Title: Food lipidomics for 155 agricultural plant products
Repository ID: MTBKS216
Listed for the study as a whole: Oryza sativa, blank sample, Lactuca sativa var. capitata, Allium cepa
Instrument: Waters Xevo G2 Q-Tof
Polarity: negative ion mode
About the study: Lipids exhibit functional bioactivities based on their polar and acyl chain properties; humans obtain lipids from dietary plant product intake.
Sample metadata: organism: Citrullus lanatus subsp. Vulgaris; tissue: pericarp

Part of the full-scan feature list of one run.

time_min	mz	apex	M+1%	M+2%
5.46	672.580	3.5e2	-	-
5.46	122.035	2.8e2	-	-
5.46	910.666	1.9e2	-	-
5.46	984.639	6.1e2	-	-
5.46	824.657	5.5e2	-	-
5.46	731.602	3.0e2	-	-
5.46	804.566	2.5e2	-	-
5.46	671.459	2.5e2	-	-
5.47	843.591	5.2e2	79	-
5.47	797.594	4.6e2	-	-
5.47	713.621	4.1e2	-	-
5.47	938.642	3.0e2	-	-
5.47	106.040	2.1e2	-	-
5.47	840.574	3.0e2	-	-
5.47	683.592	2.8e2	-	-
5.47	575.450	2.5e2	-	-
5.48	802.563	2.8e2	-	-
5.48	705.575	1.8e2	-	-
5.48	195.810	5.5e2	-	-
5.48	844.685	5.2e2	-	-
5.48	811.608	5.1e2	-	-
5.48	765.617	4.0e2	-	-
5.48	873.666	2.2e2	-	-
5.48	730.610	5.0e2	-	-
5.48	766.617	3.9e2	-	-
5.48	923.617	3.2e2	-	-
5.48	701.610	2.6e2	-	-
5.48	257.818	2.5e2	-	-
5.49	952.527	3.9e2	-	-
5.49	803.587	3.2e2	-	-
5.49	121.039	2.6e2	-	-
5.49	857.706	1.9e2	-	-
5.49	959.673	1.8e2	-	-
5.49	101.932	1.7e2	-	-
5.49	974.722	4.0e2	-	-
5.49	922.630	3.0e2	-	-
5.49	1051.746	2.2e2	-	-
5.49	766.626	2.1e2	-	-
5.50	882.664	5.3e2	-	-
5.50	1079.725	4.6e2	-	-
5.50	1004.656	4.4e2	-	-
5.50	854.585	3.4e2	-	-
5.50	855.600	2.2e2	-	-
5.50	144.882	3.5e2	-	-
5.50	221.838	2.6e2	-	-
5.51	134.033	2.7e2	-	-
5.51	182.838	2.4e2	-	-
5.51	669.443	2.3e2	-	-
5.51	729.605	4.8e2	-	-
5.51	299.199	4.4e2	-	-
5.51	888.668	3.7e2	-	-
5.51	320.718	2.1e2	-	-
5.52	574.454	5.2e2	-	-
5.52	148.048	3.3e2	-	-
5.52	123.054	2.4e2	-	-
5.52	844.609	5.8e2	-	-
5.52	857.682	5.3e2	-	-
5.52	219.844	3.4e2	-	-
5.52	909.668	2.8e2	-	-
5.53	783.591	6.0e2	-	-
5.53	1035.549	2.4e2	-	-
5.53	671.466	2.2e2	-	-
5.53	1049.723	4.1e2	-	-
5.53	941.709	3.9e2	-	-
5.53	951.490	2.5e2	-	-
5.53	940.715	2.4e2	-	-
5.53	1050.742	2.4e2	-	-
5.53	146.879	2.3e2	-	-
5.53	873.617	2.1e2	-	-
5.53	897.628	4.4e2	-	-
5.53	845.601	2.0e2	-	-
5.53	922.693	2.0e2	-	-
5.54	1072.716	4.3e2	-	-
5.54	867.623	2.8e2	-	-
5.54	802.561	2.1e2	-	-
5.54	134.037	2.0e2	-	-
5.54	990.561	1.7e2	-	-
5.55	921.683	5.1e2	-	-
5.55	1025.722	3.7e2	-	-
5.55	1013.544	1.7e2	-	-
5.55	801.594	4.0e2	-	-
5.56	136.051	3.1e2	-	-
5.56	897.571	2.0e2	-	-
5.56	130.040	1.8e2	-	-
5.56	970.686	2.9e2	33	-
5.56	935.494	2.8e2	-	-
5.56	1011.559	2.0e2	-	-
5.57	1059.708	3.6e2	-	-
5.57	998.573	2.3e2	-	-
5.57	954.526	5.5e2	-	-
5.57	952.531	3.3e2	-	-
5.58	989.496	4.0e2	-	-
5.58	123.019	3.9e2	-	-
5.58	221.843	3.0e2	-	-
5.58	956.535	3.0e2	-	-
5.58	918.630	2.1e2	-	-
5.58	968.578	1.9e2	-	-
5.58	941.551	2.6e2	-	-
5.58	320.711	1.9e2	-	-
5.59	571.499	2.8e2	-	-
